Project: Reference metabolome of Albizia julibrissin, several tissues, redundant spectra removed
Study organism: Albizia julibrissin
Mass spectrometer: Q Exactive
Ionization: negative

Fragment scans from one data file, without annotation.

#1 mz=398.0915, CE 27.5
* 59.0125 = 7
* 105.0004 = 67
* 149.0238 = 5
* 171.1019 = 5
* 218.0453 = 35
* 233.0689 = 48
* 248.0926 = 100
* 249.0958 = 6
* 292.0827 = 26
* 326.0702 = 22

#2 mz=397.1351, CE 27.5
* 59.0126 = 100
* 71.0126 = 93
* 85.0284 = 21
* 89.0232 = 64
* 97.0284 = 19
* 101.0233 = 68
* 113.0234 = 29
* 119.0340 = 26
* 125.0235 = 23
* 397.1355 = 52

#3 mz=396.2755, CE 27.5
* 59.0126 = 100
* 96.9588 = 9
* 105.0183 = 4
* 299.1745 = 5
* 336.2557 = 5

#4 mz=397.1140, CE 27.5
* 59.0126 = 21
* 71.0126 = 23
* 75.0075 = 28
* 85.0283 = 25
* 87.0076 = 9
* 99.0077 = 14
* 113.0234 = 31
* 147.0443 = 100
* 249.0616 = 64
* 397.1140 = 59

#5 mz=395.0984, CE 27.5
* 59.0125 = 100
* 93.0334 = 29
* 111.0441 = 8
* 135.0438 = 7
* 137.0235 = 11
* 155.0342 = 8
* 173.0447 = 91
* 179.0342 = 29
* 233.0663 = 93
* 234.0686 = 7

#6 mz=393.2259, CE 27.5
* 59.0125 = 23
* 197.1180 = 11
* 211.1333 = 16
* 219.0999 = 20
* 233.1156 = 44
* 251.1140 = 11
* 293.1244 = 15
* 293.2122 = 12
* 311.2227 = 100
* 333.2043 = 18

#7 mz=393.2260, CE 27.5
* 59.0125 = 23
* 139.1118 = 10
* 171.1022 = 9
* 211.1339 = 11
* 233.1157 = 57
* 293.1243 = 11
* 293.2122 = 15
* 311.2229 = 100
* 312.2271 = 9
* 393.2214 = 16

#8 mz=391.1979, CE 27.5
* 59.0126 = 100
* 71.0126 = 4
* 101.0233 = 2
* 113.0234 = 2
* 146.0819 = 2
* 161.0449 = 2

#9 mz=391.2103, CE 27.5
* 59.0125 = 42
* 111.0805 = 41
* 197.1178 = 100
* 219.0998 = 85
* 233.1157 = 37
* 251.1141 = 26
* 291.1969 = 16
* 293.1245 = 34
* 309.2073 = 73
* 331.1892 = 29

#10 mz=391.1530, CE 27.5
* 59.0126 = 5
* 78.9579 = 6
* 110.9843 = 6
* 179.1433 = 4
* 185.0217 = 6
* 195.1387 = 11
* 205.1231 = 11
* 223.1337 = 100
* 224.1369 = 7
* 391.1518 = 5

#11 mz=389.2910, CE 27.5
* 59.0123 = 87
* 70.8931 = 100
* 99.9396 = 35
* 121.9372 = 35
* 158.8297 = 41
* 161.9544 = 36

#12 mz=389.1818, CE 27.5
* 59.0125 = 8
* 71.0126 = 5
* 89.0231 = 3
* 101.0231 = 4
* 113.0233 = 4
* 165.1277 = 24
* 183.1384 = 83
* 227.1284 = 100
* 228.1319 = 7
* 251.1286 = 4
